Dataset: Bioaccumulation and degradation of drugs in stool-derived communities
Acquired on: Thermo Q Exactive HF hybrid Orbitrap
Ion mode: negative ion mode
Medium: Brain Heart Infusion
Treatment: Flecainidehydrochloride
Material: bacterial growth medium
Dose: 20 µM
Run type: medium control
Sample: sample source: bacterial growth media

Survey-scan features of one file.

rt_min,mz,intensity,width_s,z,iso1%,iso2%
0.69,320.110,3.9e5,6,-,-,-
0.69,337.993,3.8e5,4,-,-,-
0.69,349.116,2.6e5,6,-,-,-
0.69,184.007,1.9e5,10,-,-,-
0.69,163.928,1.8e5,5,-,-,-
0.69,404.105,1.7e5,8,-,-,-
0.69,231.943,1.6e5,4,-,-,-
0.69,129.975,1.4e5,7,-,-,-
0.69,63.992,1.4e5,6,-,-,-
0.70,230.103,1.4e6,6,1,12,-
0.70,124.040,1.2e6,6,1,7,-
0.70,239.067,1.1e6,2,-,-,-
0.70,272.076,1.6e5,4,-,-,-
0.70,368.146,1.6e5,6,-,-,-
0.70,316.102,1.5e5,7,-,-,-
0.70,308.966,1.4e5,5,-,-,-
0.71,82.953,8.6e5,2,-,-,-
0.71,130.050,7.6e5,2,-,-,-
0.71,221.078,3.6e5,5,-,-,-
0.71,153.019,3.2e5,4,-,-,-
0.71,525.115,2.7e5,3,-,-,-
0.71,278.068,2.3e5,5,-,-,-
0.71,388.137,1.9e5,5,-,-,-
0.71,243.060,1.9e5,5,-,-,-
0.71,241.832,1.7e5,4,-,-,-
0.71,149.027,8.9e5,7,-,-,-
0.71,265.104,8.0e5,5,-,-,-
0.71,190.050,6.9e5,7,-,-,-
0.71,375.189,5.9e5,7,1,19,-
0.71,168.041,5.1e5,3,-,-,-
0.71,269.078,3.2e5,5,-,-,-
0.71,232.028,3.2e5,9,-,-,-
0.71,405.199,2.5e5,5,-,-,-
0.71,124.983,2.4e5,4,-,-,-
0.71,171.946,2.2e5,3,-,-,-
0.71,227.140,2.0e5,7,-,-,-
0.71,362.157,1.7e5,4,-,-,-
0.71,539.123,1.7e5,4,-,-,-
0.71,197.093,1.6e5,9,-,-,-
0.71,255.062,1.6e5,4,-,-,-
0.71,317.006,1.5e5,10,-,-,-
0.71,352.118,1.4e5,7,-,-,-
0.71,349.902,1.4e5,2,-,-,-
0.71,419.215,1.4e5,6,-,-,-
0.71,207.062,1.3e5,2,-,-,-
0.72,128.017,7.6e5,5,-,-,-
0.72,102.055,2.2e5,3,-,-,-
0.72,172.007,2.1e5,10,-,-,-
0.72,256.065,1.9e5,4,-,-,-
0.72,126.055,1.8e5,6,-,-,-
0.72,306.095,1.4e5,3,-,-,-
0.72,290.009,1.4e5,6,-,-,-
0.73,187.041,1.3e6,2,-,-,-
0.73,188.949,1.0e6,3,-,-,-
0.73,157.011,5.6e5,3,-,-,-
0.73,503.163,4.1e5,3,1,36,-
0.73,186.045,3.4e5,2,-,-,-
0.73,144.959,2.2e5,2,-,-,-
0.73,111.008,1.6e5,3,-,-,-
0.73,607.229,1.6e5,4,-,-,-
0.73,242.093,1.5e5,7,-,-,-
0.73,322.883,1.4e5,2,-,-,-
0.73,368.219,1.4e5,9,-,-,-
0.73,100.076,1.4e5,3,-,-,-
0.73,360.142,1.4e5,6,-,-,-
0.73,201.038,1.4e5,2,-,-,-
0.73,175.061,6.3e5,8,-,-,-
0.73,209.066,5.2e5,2,-,-,-
0.73,292.115,3.6e5,3,-,-,-
0.73,320.074,2.9e5,4,-,-,-
0.73,286.120,2.6e5,6,-,-,-
0.73,232.975,2.2e5,2,-,-,-
0.73,280.130,1.8e5,5,-,-,-
0.73,305.216,1.5e5,7,-,-,-
0.73,417.199,1.5e5,6,-,-,-
0.73,362.993,1.4e5,2,-,-,-
0.73,259.130,1.3e5,4,-,-,-
0.74,218.013,8.2e5,3,-,-,-
0.74,216.056,6.4e5,3,-,-,-
0.74,125.035,4.9e5,5,-,-,-
0.74,478.132,3.1e5,5,-,-,-
0.74,190.017,3.0e5,7,-,-,-
0.74,246.078,2.3e5,3,-,-,-
0.74,249.098,2.2e5,3,-,-,-
0.74,112.040,2.1e5,5,-,-,-
0.74,179.002,1.9e5,10,-,-,-
0.74,385.188,1.9e5,5,-,-,-
0.75,175.097,4.8e5,3,-,-,-
0.75,268.060,3.8e5,3,-,-,-
0.75,342.172,2.5e5,4,-,-,-
0.75,277.184,2.4e5,7,-,-,-
0.75,572.221,1.4e5,4,-,-,-
0.76,250.072,7.9e5,4,1,12,-
0.76,71.013,5.3e5,4,-,-,-
0.76,184.097,3.4e5,4,-,-,-
0.76,332.125,2.9e5,5,-,-,-
0.76,152.035,2.7e5,7,-,-,-
0.76,269.151,2.6e5,9,-,-,-
0.76,170.045,2.4e5,3,-,-,-
0.76,386.198,2.2e5,3,-,-,-
0.76,543.194,2.0e5,4,-,-,-
0.76,99.008,1.8e5,5,-,-,-
0.76,260.093,1.3e5,5,-,-,-
0.76,163.039,1.4e6,5,1,9,-
0.76,94.994,1.1e6,6,-,-,-
0.76,246.067,7.9e5,3,-,-,-
0.76,527.252,4.9e5,4,1,30,-
0.76,303.125,4.7e5,3,-,-,-
0.76,155.011,3.9e5,3,-,-,-
0.76,233.084,1.3e5,2,-,-,-
0.76,289.121,1.3e5,7,-,-,-
0.77,250.108,8.1e5,4,1,16,-
0.77,243.098,4.0e5,8,-,-,-
0.77,216.930,3.4e5,3,-,-,-
0.77,147.026,3.2e5,5,-,-,-
0.77,289.141,2.1e5,8,-,-,-
0.77,162.838,1.6e5,9,-,-,-
0.77,145.031,1.5e5,5,-,-,-
0.77,213.088,1.4e5,10,-,-,-
0.78,87.044,9.3e5,3,-,-,-
0.78,245.093,4.9e5,4,-,-,-
0.78,290.034,3.9e5,5,-,-,-
0.78,127.000,3.6e5,8,-,-,-
0.78,411.103,3.6e5,3,-,-,-
0.78,208.061,3.4e5,7,-,-,-
0.78,230.960,2.1e5,2,-,-,-
0.78,91.054,2.0e5,5,-,-,-
0.78,337.107,2.0e5,2,-,-,-
0.78,291.200,1.6e5,5,-,-,-
0.78,253.002,1.4e6,3,1,9,-
0.78,180.066,9.4e5,25,-,-,-
0.78,138.055,3.9e5,14,-,-,-
0.78,173.056,2.7e5,2,-,-,-
0.78,237.041,2.7e5,5,-,-,-
0.79,496.283,3.5e5,4,-,-,-
0.79,358.167,3.0e5,3,-,-,-
0.79,303.083,3.0e5,7,-,-,-
0.79,348.170,2.0e5,3,-,-,-
0.79,132.867,1.7e5,9,-,-,-
0.80,376.157,9.2e5,3,1,20,-
0.80,201.088,6.6e5,4,-,-,-
0.80,324.010,3.2e5,5,-,-,-
0.80,317.125,3.2e5,3,-,-,-
0.80,441.168,2.7e5,4,-,-,-
0.80,187.061,1.8e5,4,-,-,-
0.80,293.055,1.5e5,4,-,-,-
0.80,315.156,1.5e5,7,-,-,-
0.80,309.101,1.1e6,3,-,-,-
0.80,389.154,9.4e5,3,1,22,-
0.80,329.013,7.5e5,4,-,-,-
0.80,232.119,5.8e5,3,-,-,-
0.80,219.059,4.9e5,3,-,-,-
0.80,189.040,4.3e5,5,-,-,-
0.80,362.141,4.3e5,3,-,-,-
0.80,156.030,3.8e5,3,-,-,-
0.80,366.166,3.7e5,3,-,-,-
0.80,297.075,3.5e5,3,-,-,-
0.80,184.080,3.1e5,5,-,-,-
0.80,370.016,2.6e5,6,-,-,-
0.80,195.077,2.6e5,3,-,-,-
0.80,467.097,2.5e5,5,-,-,-
0.80,154.050,2.4e5,5,-,-,-
0.80,363.145,2.4e5,2,-,-,-
0.80,274.093,2.4e5,7,-,-,-
0.80,345.135,2.2e5,3,-,-,-
0.80,183.780,2.0e5,5,-,-,-
0.80,152.071,2.0e5,7,-,-,-
0.80,499.090,1.6e5,9,-,-,-
0.80,354.081,1.5e5,5,-,-,-
0.80,241.041,1.3e5,5,-,-,-
0.81,216.087,1.5e6,7,1,11,-
0.81,301.141,1.1e6,5,1,15,-
0.81,374.144,9.9e5,4,1,24,-
0.81,251.070,6.9e5,5,-,-,-
0.81,255.135,6.2e5,5,-,-,-
0.81,153.041,5.6e5,4,-,-,-
0.81,328.157,5.2e5,3,1,21,-
0.81,497.092,5.1e5,9,-,-,-
0.81,413.131,5.0e5,3,-,-,-
0.81,257.067,4.7e5,7,-,-,-
0.81,527.124,4.6e5,4,-,-,-
0.81,197.056,4.2e5,3,-,-,-
0.81,283.007,4.0e5,4,-,-,-
0.81,325.141,3.5e5,5,-,-,-
0.81,266.115,3.4e5,3,-,-,-
0.81,233.012,2.8e5,4,-,-,-
0.81,157.050,2.8e5,3,-,-,-
0.81,420.181,2.6e5,4,-,-,-
0.81,157.014,2.4e5,4,-,-,-
0.81,169.017,2.4e5,3,-,-,-
0.81,260.077,2.4e5,5,-,-,-
0.81,427.225,2.3e5,3,-,-,-
0.81,372.182,2.2e5,4,-,-,-
0.81,491.251,2.2e5,3,-,-,-
0.81,606.205,2.1e5,3,-,-,-
0.81,331.022,2.0e5,8,-,-,-
0.81,94.029,1.8e5,2,-,-,-
0.81,181.061,1.7e5,3,-,-,-
0.81,315.922,1.6e5,4,-,-,-
0.81,114.784,1.5e5,2,-,-,-
